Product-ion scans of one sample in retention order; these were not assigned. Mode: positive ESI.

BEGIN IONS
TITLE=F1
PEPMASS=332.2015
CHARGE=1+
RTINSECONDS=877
110.021 52
130.859 37
135.105 43
137.039 57
141.093 45
149.030 97
150.082 110
152.074 110
169.052 50
183.068 70
187.082 46
189.123 32
191.122 45
214.246 75
219.195 472
234.169 191
241.108 31
243.840 49
245.188 81
247.112 80
248.103 48
249.089 40
251.142 30
253.123 101
255.199 98
270.103 46
274.007 72
274.988 32
286.287 100
287.278 256
288.280 111
290.275 105
296.235 148
297.231 263
314.360 999
315.283 502
END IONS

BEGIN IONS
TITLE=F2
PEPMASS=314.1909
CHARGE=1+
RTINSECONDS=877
97.939 87
118.925 85
128.954 148
149.059 208
168.840 102
169.807 113
191.107 109
202.922 233
214.240 95
255.890 999
271.106 93
273.901 169
296.296 537
308.275 99
310.945 88
END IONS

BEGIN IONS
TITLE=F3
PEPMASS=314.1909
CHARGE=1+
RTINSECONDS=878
129.007 14
137.114 16
152.120 13
170.110 18
177.165 25
183.051 10
192.062 27
197.144 15
219.149 218
232.951 12
240.160 20
252.174 18
256.171 10
257.083 19
268.960 43
270.179 12
279.097 20
288.121 24
296.283 438
297.168 999
298.179 12
END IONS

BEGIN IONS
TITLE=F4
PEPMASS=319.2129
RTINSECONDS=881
100.986 10
109.061 14
123.053 16
132.985 15
135.056 30
137.054 85
141.129 12
149.118 64
151.145 53
154.992 18
161.137 17
165.128 65
169.151 20
179.203 64
181.053 14
193.170 13
197.137 592
197.868 12
207.151 222
215.169 11
219.214 11
223.258 13
235.131 26
243.188 20
247.141 20
259.215 29
261.281 99
263.090 999
273.211 47
274.265 10
277.190 19
291.215 11
301.193 450
302.248 84
END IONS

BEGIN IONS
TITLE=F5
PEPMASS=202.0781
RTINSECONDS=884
128.954 6
142.159 123
184.207 8
202.078 999
END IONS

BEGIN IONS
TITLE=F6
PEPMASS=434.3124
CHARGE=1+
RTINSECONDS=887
124.989 67
156.091 231
161.146 66
197.126 121
247.153 174
247.926 71
251.200 86
253.267 89
277.897 83
281.189 83
282.295 121
295.316 115
299.970 121
304.311 77
307.249 115
322.945 358
325.078 134
332.199 67
347.196 189
349.123 112
353.244 101
372.225 72
373.662 123
374.441 243
376.271 310
377.350 264
378.256 252
383.333 106
389.191 68
390.086 135
399.233 104
406.463 218
415.388 145
416.408 999
417.366 594
425.398 110
END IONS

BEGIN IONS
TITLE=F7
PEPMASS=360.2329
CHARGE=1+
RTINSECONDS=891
109.125 135
111.113 121
125.144 341
126.903 229
194.100 171
201.118 173
204.214 222
218.119 271
224.256 94
227.126 34
256.224 122
274.067 298
286.268 266
297.364 65
299.263 115
300.207 184
301.116 299
304.333 61
305.328 51
316.310 137
318.854 291
323.680 235
325.374 213
341.183 217
342.411 999
343.228 290
344.290 488
END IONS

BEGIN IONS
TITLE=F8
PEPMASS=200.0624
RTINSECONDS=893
199.055 29
199.112 10
199.149 6
199.178 6
200.015 6
200.023 6
200.031 7
200.062 999
200.101 10
200.126 6
200.162 10
200.202 85
200.237 46
END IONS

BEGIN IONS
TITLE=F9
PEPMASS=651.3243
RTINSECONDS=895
210.107 88
231.098 117
255.074 180
263.131 126
271.252 143
337.210 361
343.197 369
350.013 108
355.200 90
381.234 89
385.363 251
387.176 165
425.370 75
453.290 215
456.529 167
485.159 62
501.421 174
508.265 405
526.280 57
532.284 89
563.743 49
564.473 95
566.211 552
569.283 443
588.299 103
589.301 94
591.270 780
593.323 115
598.124 365
604.746 113
605.756 79
607.380 206
608.769 472
625.216 75
633.592 999
634.634 174
END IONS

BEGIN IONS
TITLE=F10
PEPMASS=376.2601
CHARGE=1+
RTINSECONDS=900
138.003 53
169.219 100
206.085 54
208.146 46
209.266 43
210.129 50
217.232 66
218.037 69
219.235 30
227.905 83
233.175 95
234.178 199
242.066 65
246.186 130
253.260 39
255.287 37
263.328 29
266.274 92
270.026 41
291.230 45
292.263 117
293.296 124
299.362 40
302.363 75
313.366 74
317.287 68
326.321 33
327.194 58
331.336 343
341.320 179
346.813 66
348.423 63
353.764 135
357.781 83
358.424 999
359.389 590
END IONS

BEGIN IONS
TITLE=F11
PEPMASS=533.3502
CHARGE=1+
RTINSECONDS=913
135.125 108
181.033 244
195.091 317
208.061 150
243.141 153
247.226 113
271.253 163
295.230 106
305.186 200
307.347 160
313.172 111
333.177 106
357.288 97
375.441 103
390.784 211
408.487 101
413.464 99
415.169 225
421.141 127
428.355 105
448.414 114
449.253 232
457.285 104
473.354 699
474.264 107
475.389 182
479.256 144
487.318 159
488.444 413
490.141 282
498.321 397
501.437 115
511.024 174
515.301 953
516.359 895
525.233 999
END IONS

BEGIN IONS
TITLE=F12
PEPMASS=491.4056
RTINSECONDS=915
139.162 61
141.110 61
193.103 74
207.161 66
285.189 84
323.711 60
361.339 120
374.731 73
376.404 64
377.401 80
379.295 323
391.186 83
392.356 201
399.403 64
405.423 60
417.295 58
418.673 77
427.514 168
431.387 239
432.188 86
433.459 131
435.388 626
437.844 80
441.539 59
446.310 380
447.226 101
449.378 74
455.357 137
456.434 202
457.754 67
463.461 66
473.364 999
474.296 98
475.163 106
476.233 108
482.993 361
END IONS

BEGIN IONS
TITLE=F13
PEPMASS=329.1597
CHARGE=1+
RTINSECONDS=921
98.984 808
128.953 59
130.850 38
142.896 41
180.047 41
187.112 318
209.096 152
226.887 215
229.113 52
238.861 37
245.117 75
268.264 999
269.194 45
END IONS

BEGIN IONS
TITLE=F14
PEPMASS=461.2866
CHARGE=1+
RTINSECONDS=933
105.113 48
128.067 45
141.032 75
149.084 104
155.036 48
203.098 46
207.168 79
252.304 60
271.171 90
288.228 82
289.142 52
291.216 43
307.307 56
317.223 69
321.347 175
323.291 81
329.235 51
339.236 142
348.383 610
349.376 231
357.316 47
367.309 63
370.879 89
372.391 83
383.309 103
389.431 49
391.409 46
401.277 255
403.349 202
405.326 119
415.380 113
416.682 86
425.403 148
433.691 59
443.368 999
444.331 269
END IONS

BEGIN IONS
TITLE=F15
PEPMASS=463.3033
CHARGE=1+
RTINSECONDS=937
155.182 15
164.982 30
237.210 16
285.236 37
319.326 21
323.382 14
325.320 36
335.854 15
341.422 21
347.316 36
351.307 13
370.814 60
376.345 211
383.434 21
385.426 47
391.451 15
402.834 20
403.493 89
405.285 999
406.346 17
408.466 14
410.297 14
415.443 15
416.204 18
418.444 43
419.509 64
420.380 17
421.250 32
428.228 14
431.438 38
435.897 19
440.492 28
445.455 308
446.187 543
446.871 25
455.035 872
END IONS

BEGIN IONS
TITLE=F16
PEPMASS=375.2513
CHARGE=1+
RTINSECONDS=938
128.954 11
190.110 12
207.136 22
234.126 13
255.232 51
256.236 17
259.144 42
270.245 13
274.168 69
291.194 968
317.174 19
317.225 11
318.181 76
332.233 30
375.252 999
END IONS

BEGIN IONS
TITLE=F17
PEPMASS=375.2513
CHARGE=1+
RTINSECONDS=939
153.824 11
162.919 27
189.118 11
203.185 14
209.028 42
232.141 28
235.183 20
253.175 64
256.242 47
258.289 14
259.210 341
274.165 523
275.219 70
282.852 10
290.271 35
291.204 999
292.257 99
300.327 10
301.268 49
302.221 12
303.088 21
311.214 13
315.168 22
317.221 200
318.286 136
319.214 20
321.184 11
329.315 28
330.300 24
331.265 52
332.266 17
333.381 21
340.174 12
347.323 11
357.269 229
359.156 56
END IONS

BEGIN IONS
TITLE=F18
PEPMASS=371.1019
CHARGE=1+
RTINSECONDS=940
94.038 60
111.044 96
128.953 119
149.046 65
160.150 62
195.035 80
266.999 261
268.265 447
281.049 83
285.010 999
299.062 72
329.085 70
355.070 167
END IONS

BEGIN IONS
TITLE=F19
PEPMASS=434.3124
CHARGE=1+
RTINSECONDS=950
104.916 225
106.052 75
187.224 45
192.975 85
198.199 46
208.218 49
247.211 44
252.197 91
261.061 70
274.128 59
276.193 54
309.237 80
310.202 507
311.151 70
314.189 68
320.955 49
322.942 127
325.164 182
338.885 101
345.358 43
349.204 89
360.362 52
370.764 50
374.132 109
375.040 114
376.411 134
389.160 381
390.345 82
392.182 75
398.314 64
399.409 65
411.212 68
416.311 999
417.363 309
425.369 148
426.002 99
END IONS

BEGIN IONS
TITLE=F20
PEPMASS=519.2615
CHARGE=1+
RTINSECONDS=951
141.010 57
221.136 81
231.102 52
238.147 59
263.250 64
269.253 143
277.267 67
305.263 81
361.333 48
371.387 126
383.142 72
390.373 495
391.453 110
399.265 141
402.345 52
406.414 82
407.391 121
416.306 142
417.207 101
431.181 122
434.465 73
438.300 52
443.426 82
451.302 80
456.443 46
458.365 83
459.336 321
461.398 258
463.295 111
473.395 91
474.415 144
477.019 82
484.207 133
494.221 75
501.399 999
511.088 143
END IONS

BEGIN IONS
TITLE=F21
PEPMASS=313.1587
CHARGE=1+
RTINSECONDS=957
91.049 241
149.069 40
169.019 11
201.101 10
205.102 24
217.078 745
227.252 10
235.067 201
239.145 11
253.151 39
257.198 46
267.292 12
271.318 19
281.312 32
294.035 12
295.144 999
END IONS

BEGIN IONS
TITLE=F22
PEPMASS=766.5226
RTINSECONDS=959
261.188 25
291.346 25
309.300 21
361.443 13
482.092 12
545.603 13
566.454 13
579.862 16
581.745 32
594.222 11
604.727 11
607.358 17
645.358 12
647.575 999
648.412 20
649.347 18
652.729 15
661.560 10
666.968 18
669.856 10
684.463 42
692.344 16
703.578 13
706.514 21
707.493 27
708.975 13
714.467 14
722.236 20
723.103 27
724.462 11
748.060 40
749.002 183
749.702 498
750.459 28
END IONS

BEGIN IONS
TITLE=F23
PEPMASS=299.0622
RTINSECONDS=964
74.094 16
79.098 12
111.076 62
133.081 23
135.099 228
137.023 45
141.167 23
149.154 39
150.158 19
155.171 43
163.836 35
165.204 45
167.122 19
172.065 31
175.195 42
177.114 42
185.213 37
194.153 14
199.255 37
201.220 87
207.143 29
215.129 81
221.236 73
225.190 88
229.200 15
239.177 187
240.856 114
242.254 36
243.102 27
245.135 48
253.321 187
258.059 25
280.324 97
281.351 959
282.289 222
283.055 999
END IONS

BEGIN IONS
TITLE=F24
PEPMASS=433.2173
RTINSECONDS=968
98.984 999
105.033 153
115.052 73
181.085 64
193.101 648
208.953 186
209.243 55
210.950 314
238.095 60
303.803 57
344.059 60
END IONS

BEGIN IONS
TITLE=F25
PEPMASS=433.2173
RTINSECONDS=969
105.050 142
170.027 34
193.067 62
208.978 122
210.977 61
243.177 47
251.054 33
257.173 59
275.180 78
289.205 78
292.263 46
307.188 40
309.248 161
313.176 106
319.010 54
321.006 281
322.036 56
323.038 185
326.836 46
329.138 50
335.360 67
340.187 39
348.748 38
357.870 47
359.387 44
361.336 52
373.237 95
375.279 148
397.304 110
401.433 41
407.294 55
414.738 173
415.354 999
416.362 286
424.716 782
425.374 169
END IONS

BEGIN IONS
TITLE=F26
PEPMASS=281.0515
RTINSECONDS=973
96.989 39
109.032 34
111.066 36
113.112 15
123.090 60
125.144 17
139.098 21
141.071 19
147.153 16
151.100 31
155.158 42
163.165 45
164.910 26
169.047 27
175.135 47
177.165 38
179.132 36
181.226 23
183.180 30
189.075 36
193.238 49
197.125 59
205.197 18
206.166 19
207.157 44
209.988 18
211.188 31
221.160 48
223.222 78
225.128 24
245.209 293
246.206 26
253.290 50
262.290 28
263.216 999
264.187 28
END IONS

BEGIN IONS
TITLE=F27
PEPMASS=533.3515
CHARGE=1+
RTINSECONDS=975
123.000 149
195.049 257
285.183 97
303.240 78
311.147 133
324.807 77
376.293 128
393.422 67
413.362 112
420.475 71
421.409 226
435.484 376
436.933 86
441.477 109
445.478 82
446.415 185
451.316 62
459.397 161
460.379 86
461.762 62
470.728 112
473.523 350
475.452 273
477.427 823
480.456 82
484.373 95
485.664 178
487.504 186
488.687 231
495.183 67
497.540 58
501.518 57
511.333 60
515.572 999
516.549 309
525.096 445
END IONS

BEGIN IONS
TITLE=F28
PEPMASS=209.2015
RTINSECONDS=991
111.090 86
121.087 43
125.086 95
131.168 38
135.126 85
137.032 54
139.093 162
153.202 85
162.849 152
191.242 999
END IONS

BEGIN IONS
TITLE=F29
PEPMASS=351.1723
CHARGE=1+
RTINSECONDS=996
95.078 60
123.094 125
127.072 38
134.948 59
139.051 47
149.173 59
163.051 39
169.100 41
183.157 49
187.217 61
188.995 214
193.064 109
195.164 40
205.165 32
209.108 88
221.142 46
223.087 58
225.149 60
229.089 69
230.166 40
233.283 28
235.247 57
237.182 31
239.251 29
266.015 54
267.256 34
281.345 28
291.153 125
295.256 65
305.155 119
315.322 135
319.367 121
322.346 33
323.195 33
333.405 999
334.208 94
END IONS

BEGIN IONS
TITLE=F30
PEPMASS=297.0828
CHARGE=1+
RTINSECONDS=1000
95.112 19
97.122 21
119.018 58
135.010 30
137.071 43
147.022 17
148.978 25
151.089 35
153.111 62
155.170 18
167.114 39
177.173 40
179.002 75
181.123 128
183.169 17
185.151 14
191.239 42
193.130 289
195.182 38
197.195 17
199.140 21
205.153 53
211.210 28
213.222 14
219.089 766
221.242 24
223.102 37
233.220 65
237.259 42
239.149 50
241.240 19
251.271 51
253.301 41
261.293 210
279.331 999
281.014 732
END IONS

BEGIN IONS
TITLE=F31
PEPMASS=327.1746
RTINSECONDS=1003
95.992 21
99.066 84
105.127 40
109.112 19
113.034 25
123.107 24
137.142 26
139.040 43
140.129 60
141.178 19
151.153 45
155.120 28
169.117 930
174.986 126
183.151 68
205.232 108
207.155 999
213.213 31
214.173 118
221.259 66
225.215 229
229.146 26
231.261 21
233.204 40
237.299 40
239.284 61
242.056 27
249.118 104
251.105 585
253.293 40
267.330 124
268.288 38
283.969 28
285.187 34
309.280 572
310.385 88
END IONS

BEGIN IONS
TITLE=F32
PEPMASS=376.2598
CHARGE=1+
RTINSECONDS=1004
95.104 33
111.151 79
146.054 37
188.219 107
194.101 43
204.181 34
208.164 40
212.044 41
220.069 33
221.174 51
233.115 42
236.240 106
255.211 115
256.268 199
258.264 76
270.295 108
274.192 144
287.295 56
290.095 62
291.166 166
299.313 64
299.976 68
302.345 134
312.275 106
313.326 62
315.990 38
317.197 76
318.267 116
331.325 69
333.127 52
341.357 33
351.036 36
357.679 207
358.436 999
359.280 295
360.201 157
END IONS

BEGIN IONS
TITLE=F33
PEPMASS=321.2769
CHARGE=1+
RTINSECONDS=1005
116.839 26
123.107 37
148.958 37
151.152 99
153.079 36
163.091 25
165.135 56
181.135 70
189.076 33
191.135 39
195.155 139
201.223 32
203.115 31
207.145 50
209.115 659
210.101 23
211.100 22
215.267 21
217.191 26
219.133 34
221.185 19
229.210 20
232.103 38
237.182 21
243.146 71
247.251 28
251.243 26
261.248 85
262.330 44
265.208 34
267.224 32
275.347 127
285.269 69
289.213 47
303.252 999
304.234 120
END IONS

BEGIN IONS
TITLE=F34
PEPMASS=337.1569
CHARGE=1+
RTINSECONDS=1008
111.130 33
123.086 108
125.112 57
149.099 50
151.077 87
153.057 37
161.190 75
165.130 26
167.197 16
177.199 26
193.096 21
197.028 40
201.033 17
203.177 56
205.112 58
213.946 25
215.153 66
222.186 31
223.284 17
239.094 45
249.139 40
252.058 22
259.253 127
261.248 16
263.320 32
270.269 15
277.322 174
279.154 129
291.334 41
295.246 154
296.927 17
301.315 72
309.262 82
319.261 999
320.354 60
328.822 35
END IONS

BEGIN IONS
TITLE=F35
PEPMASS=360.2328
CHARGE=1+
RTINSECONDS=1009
96.986 52
121.077 52
148.942 58
150.153 19
156.166 126
162.990 39
174.111 51
190.230 60
196.188 136
197.914 75
201.171 50
217.153 41
219.203 77
232.200 68
233.155 39
240.167 80
255.175 28
257.169 45
258.126 50
270.221 29
274.932 241
281.290 130
283.189 79
285.254 89
297.338 62
300.182 155
300.912 114
315.054 383
318.140 77
325.248 294
342.253 999
343.228 511
END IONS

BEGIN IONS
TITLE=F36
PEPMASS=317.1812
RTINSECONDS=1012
106.117 39
109.124 22
116.995 871
118.006 999
118.993 308
121.042 34
122.073 57
127.146 17
145.114 19
149.059 31
151.147 37
163.156 29
179.208 17
191.213 50
193.044 34
194.169 148
195.098 157
196.094 92
197.062 17
205.152 35
219.089 42
220.138 18
221.260 27
227.207 24
229.279 21
233.284 41
238.176 26
239.111 21
243.258 53
259.064 24
261.279 56
273.271 19
275.182 23
289.237 35
299.246 366
300.295 65
END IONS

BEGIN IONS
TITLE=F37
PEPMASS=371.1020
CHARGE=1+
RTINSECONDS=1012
91.945 57
92.890 46
101.060 68
128.954 97
149.045 90
153.136 56
195.038 67
240.209 55
254.172 50
267.000 294
268.264 380
270.211 51
277.126 53
281.053 114
285.010 999
299.060 112
304.714 71
327.243 63
355.072 125
356.676 52
END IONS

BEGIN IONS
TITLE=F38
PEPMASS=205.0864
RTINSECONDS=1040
69.080 124
95.055 173
105.029 87
135.181 239
144.928 162
149.047 999
163.209 364
164.109 342
177.194 303
END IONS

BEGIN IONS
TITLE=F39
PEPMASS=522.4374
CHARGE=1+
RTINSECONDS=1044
145.016 120
183.935 14
217.085 48
289.164 215
361.297 75
433.491 57
503.760 32
505.377 999
END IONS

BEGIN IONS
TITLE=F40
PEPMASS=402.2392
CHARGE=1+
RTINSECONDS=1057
137.140 54
187.152 37
201.218 83
202.152 38
220.074 62
225.987 59
227.032 30
231.172 45
239.219 41
240.089 65
251.920 38
256.258 37
283.289 609
315.227 33
317.396 175
318.187 421
325.269 63
330.145 92
339.316 38
342.177 73
344.409 53
346.198 134
353.130 27
356.238 30
357.290 269
358.887 96
360.377 31
366.349 144
367.364 157
373.453 124
383.367 43
384.354 999
385.334 541
387.444 49
393.736 103
394.443 32
END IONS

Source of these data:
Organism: Homo sapiens
Mass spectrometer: LTQ Orbitrap Velos
Method: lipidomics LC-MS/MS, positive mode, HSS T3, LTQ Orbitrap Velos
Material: primary lung fibroblasts
Treatment: mock infection (no virus)
Time: 0 h
Title: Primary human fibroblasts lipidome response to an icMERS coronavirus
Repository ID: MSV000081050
